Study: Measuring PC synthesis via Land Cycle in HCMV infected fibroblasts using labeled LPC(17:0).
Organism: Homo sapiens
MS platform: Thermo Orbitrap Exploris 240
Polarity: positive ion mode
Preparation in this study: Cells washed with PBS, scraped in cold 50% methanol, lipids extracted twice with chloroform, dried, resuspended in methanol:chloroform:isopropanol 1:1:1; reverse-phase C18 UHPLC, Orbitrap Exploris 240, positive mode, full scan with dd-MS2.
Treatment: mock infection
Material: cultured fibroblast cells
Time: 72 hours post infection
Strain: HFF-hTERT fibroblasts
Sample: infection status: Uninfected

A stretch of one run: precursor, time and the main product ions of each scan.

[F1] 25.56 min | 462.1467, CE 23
strong (>30%): 228.9659
medium (5-30%): 255.0906 420.4981 425.5171

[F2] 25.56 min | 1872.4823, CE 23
strong (>30%): 202.2508 203.1280 228.9658 657.4290 980.6918 1044.1694 1095.2961 1179.2926 1258.6782

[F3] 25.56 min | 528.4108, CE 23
strong (>30%): 115.0704 129.0246 179.9702 194.8054 202.0893 495.8750

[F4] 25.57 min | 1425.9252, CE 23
strong (>30%): 228.9665
medium (5-30%): 161.2029 202.0893 661.4255 771.4544 804.2179 1169.8673

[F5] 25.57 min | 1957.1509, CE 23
strong (>30%): 202.0893 228.9600 228.9757 890.0823
medium (5-30%): 173.7330 234.4755 270.1633 288.3179 367.3819 512.5788

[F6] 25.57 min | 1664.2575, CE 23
strong (>30%): 430.0818 589.0829 673.1439 1417.9330 1541.9971 1625.3864

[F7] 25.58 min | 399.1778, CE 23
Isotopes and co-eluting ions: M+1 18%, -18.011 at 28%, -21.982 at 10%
strong (>30%): 399.1776
weak (<5%): 55.9773 88.0513 101.0962 126.9528 228.9645 277.9568

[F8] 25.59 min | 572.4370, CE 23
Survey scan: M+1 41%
strong (>30%): 78.8888 133.0862 180.1790 228.9706 253.0162 372.1252 450.9467

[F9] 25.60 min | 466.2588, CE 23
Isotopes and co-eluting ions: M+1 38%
strong (>30%): 58.9152 89.8616 202.0893 228.9641 269.2532 271.7828 279.2081 303.7067 426.2974 442.6993

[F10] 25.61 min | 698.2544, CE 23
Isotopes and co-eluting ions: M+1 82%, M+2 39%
strong (>30%): 80.9321 127.9383 202.0894 228.9654 299.0620 369.1224 395.8539 463.2987 467.6830 557.8721

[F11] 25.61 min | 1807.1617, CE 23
strong (>30%): 202.0892 228.9576 228.9738 316.2597 624.1671 1507.4086 1736.8822
medium (5-30%): 289.9292 312.3879 579.1347

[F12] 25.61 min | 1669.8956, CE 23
strong (>30%): 203.0852
medium (5-30%): 273.5428 491.3140 633.8265 968.3284

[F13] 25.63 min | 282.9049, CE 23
strong (>30%): 73.1011 132.8379 148.1545

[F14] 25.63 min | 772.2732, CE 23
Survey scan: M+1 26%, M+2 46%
strong (>30%): 80.9478 192.7990 202.0892 228.0823 378.9310 633.8369

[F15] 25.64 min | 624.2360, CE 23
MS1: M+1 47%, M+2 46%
strong (>30%): 228.9621 237.1871 517.2317

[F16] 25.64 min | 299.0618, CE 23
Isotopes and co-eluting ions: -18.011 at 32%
strong (>30%): 65.0076 77.0765 115.0400 144.9499 146.8564 225.1282 299.0621

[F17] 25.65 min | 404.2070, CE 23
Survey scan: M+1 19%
strong (>30%): 50.2272 50.2794 57.3549 64.1139 74.5099 120.3395 126.6009 185.3010 197.6919 291.5155

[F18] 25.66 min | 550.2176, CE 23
strong (>30%): 79.0818 79.9159 90.9982 121.0964 244.0932 323.8125 433.7576

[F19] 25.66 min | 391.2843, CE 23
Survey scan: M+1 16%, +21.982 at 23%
strong (>30%): 131.1028 176.1254 202.0894 389.3520

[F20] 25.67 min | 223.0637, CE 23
strong (>30%): 223.0639
medium (5-30%): 112.0227 202.0894 207.0324

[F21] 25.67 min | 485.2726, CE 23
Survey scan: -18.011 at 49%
strong (>30%): 202.0779
medium (5-30%): 56.0215 56.8902 229.9277 270.3075

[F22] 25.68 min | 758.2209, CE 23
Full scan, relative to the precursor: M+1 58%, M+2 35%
strong (>30%): 281.0514 299.0619 355.0698 359.0278 415.0365 429.0891 503.1071
medium (5-30%): 149.0451 202.0773 341.0189

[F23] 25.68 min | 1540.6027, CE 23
strong (>30%): 202.0782 228.9590 228.9711
medium (5-30%): 177.7338 234.6663 313.1056 389.1417 413.5889 722.6306 1160.2462

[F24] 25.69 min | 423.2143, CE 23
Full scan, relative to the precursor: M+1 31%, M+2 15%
strong (>30%): 202.0777 423.2142
medium (5-30%): 52.0268 83.9648 228.9649
weak (<5%): 84.8718 105.8642 224.9555 336.0132

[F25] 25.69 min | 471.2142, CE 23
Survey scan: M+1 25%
strong (>30%): 202.0778 471.2151
medium (5-30%): 72.8982 90.9327 141.0625 228.9714 268.9922 451.0950

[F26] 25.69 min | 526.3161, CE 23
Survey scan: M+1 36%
strong (>30%): 202.0779 228.9706
medium (5-30%): 115.0955 118.9692 488.2883

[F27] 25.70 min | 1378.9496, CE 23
strong (>30%): 202.0777
medium (5-30%): 222.2157 241.1104 463.5166 991.8632

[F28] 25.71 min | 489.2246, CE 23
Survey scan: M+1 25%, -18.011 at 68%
strong (>30%): 489.2251
medium (5-30%): 101.9430 202.0778
weak (<5%): 76.9425 127.1533

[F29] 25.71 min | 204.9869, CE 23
strong (>30%): 202.0775 204.9868
medium (5-30%): 83.9805 88.9784 118.1417

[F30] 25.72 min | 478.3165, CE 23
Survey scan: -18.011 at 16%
strong (>30%): 174.2027 228.9671 259.2175 289.0130 304.2179 420.4527

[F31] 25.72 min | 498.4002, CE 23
strong (>30%): 53.0693 57.9362 88.9781 100.0194 171.9405 466.5620

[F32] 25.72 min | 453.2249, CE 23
strong (>30%): 453.2253
medium (5-30%): 69.9782 111.8741 115.1458 178.8856 188.1262 229.8382 260.0952 428.9534

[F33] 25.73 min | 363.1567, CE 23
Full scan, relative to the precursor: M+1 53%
strong (>30%): 363.1557
medium (5-30%): 88.9781 93.1202 158.0386 178.8867 228.9710 316.0413 355.6724 358.6624

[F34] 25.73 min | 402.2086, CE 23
strong (>30%): 228.9658
medium (5-30%): 53.0753 177.1870 196.8307 267.9798

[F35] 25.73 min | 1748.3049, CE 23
strong (>30%): 170.0243 173.7225 200.7050 228.9601 228.9726 289.0688 430.1291 438.3162 856.3486 958.4890

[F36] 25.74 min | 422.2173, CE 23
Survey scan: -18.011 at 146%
strong (>30%): 51.0626 85.9167 186.2175 375.3605

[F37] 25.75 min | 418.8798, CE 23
strong (>30%): 118.1507 149.9077 161.0737 174.9422 286.2309

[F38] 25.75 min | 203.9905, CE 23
strong (>30%): 203.9905 204.0271
medium (5-30%): 204.1472 204.1764

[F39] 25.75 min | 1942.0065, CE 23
strong (>30%): 188.1645 248.4352 254.2411 263.5607 293.9232 305.3716 1816.3512

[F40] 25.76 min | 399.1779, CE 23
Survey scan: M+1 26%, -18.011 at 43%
strong (>30%): 399.1774
weak (<5%): 200.8245 228.9602 250.1520

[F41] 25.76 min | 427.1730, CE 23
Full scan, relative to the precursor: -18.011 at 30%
strong (>30%): 228.9660 427.1726
medium (5-30%): 55.0632 58.0500 77.9983 96.9566 202.0891 265.3293 343.9880

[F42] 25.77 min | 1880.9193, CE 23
strong (>30%): 202.0894 234.8602 246.8100 349.7904 418.9674 750.0054 929.7091 1212.8484 1445.6105 1554.2383

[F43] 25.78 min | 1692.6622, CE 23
strong (>30%): 171.0712 180.1631 194.5658 269.8753 345.2553 522.2602 577.7009 938.1039 1264.1406

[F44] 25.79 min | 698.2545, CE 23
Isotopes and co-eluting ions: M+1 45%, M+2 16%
strong (>30%): 80.9480 202.0895 205.1157 228.9635 239.0948

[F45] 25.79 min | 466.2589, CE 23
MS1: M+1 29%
strong (>30%): 97.9787 103.1272 170.9465 173.8283 175.0579 195.1769 235.9024 355.8088 411.1933

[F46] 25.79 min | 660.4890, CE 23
strong (>30%): 74.9076 83.0603 104.0598 136.9940 184.1044 228.9635 367.6815 480.2390

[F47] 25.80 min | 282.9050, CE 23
strong (>30%): 75.0948 91.9313 104.0341 171.1478 189.9290 247.2909

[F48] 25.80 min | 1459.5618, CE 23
strong (>30%): 179.8605 202.0894 491.3205 499.7557 725.6625 842.5245 1126.0034 1127.1666 1278.1580 1394.4034

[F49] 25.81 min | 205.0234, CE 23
strong (>30%): 205.0233
medium (5-30%): 88.9784 95.0627 142.9968 145.0554

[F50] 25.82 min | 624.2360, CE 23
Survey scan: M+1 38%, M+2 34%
strong (>30%): 133.0293 139.9581 141.0751 228.9665 323.3384

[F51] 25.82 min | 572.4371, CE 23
strong (>30%): 228.9631
medium (5-30%): 80.9277 93.1226 166.7929 194.7648 200.8550 212.2115 220.2088 304.1759 561.9902

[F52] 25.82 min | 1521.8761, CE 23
strong (>30%): 177.0140 214.4356 224.0405 285.3324 309.2592 331.3194 588.4609 734.8594

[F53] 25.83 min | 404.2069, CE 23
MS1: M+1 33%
strong (>30%): 228.9663
medium (5-30%): 51.0506 52.0702 73.1036 94.9087 108.1278 198.1141 203.0694 233.1743

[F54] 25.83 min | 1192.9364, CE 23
strong (>30%): 128.1566 132.1360 135.9910 243.1301 361.3816 541.3574 1178.9523

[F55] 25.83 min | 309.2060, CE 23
strong (>30%): 203.0852
medium (5-30%): 60.8269 62.7307 64.4723 71.3769 76.5808 79.5120 86.5108 144.1124 225.3548

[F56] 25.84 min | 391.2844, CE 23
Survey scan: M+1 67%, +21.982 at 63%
strong (>30%): 132.0005 158.1880 197.8372 228.9699 293.9908

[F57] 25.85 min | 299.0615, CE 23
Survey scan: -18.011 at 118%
strong (>30%): 103.9953 155.8313 225.1281 228.9684

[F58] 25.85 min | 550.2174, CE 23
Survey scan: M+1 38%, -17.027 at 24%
strong (>30%): 72.0532 107.0676 138.9831 371.1141 406.7692 452.1816 466.9447

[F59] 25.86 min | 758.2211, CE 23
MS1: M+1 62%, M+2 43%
strong (>30%): 281.0509 299.0616 355.0696 359.0282 415.0367 429.0882 503.1071
medium (5-30%): 149.0449 221.0849 239.0952

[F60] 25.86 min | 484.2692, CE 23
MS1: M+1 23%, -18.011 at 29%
strong (>30%): 484.2751
medium (5-30%): 58.9900 126.1572 130.0725 150.1392 161.9292 429.8092 437.3344
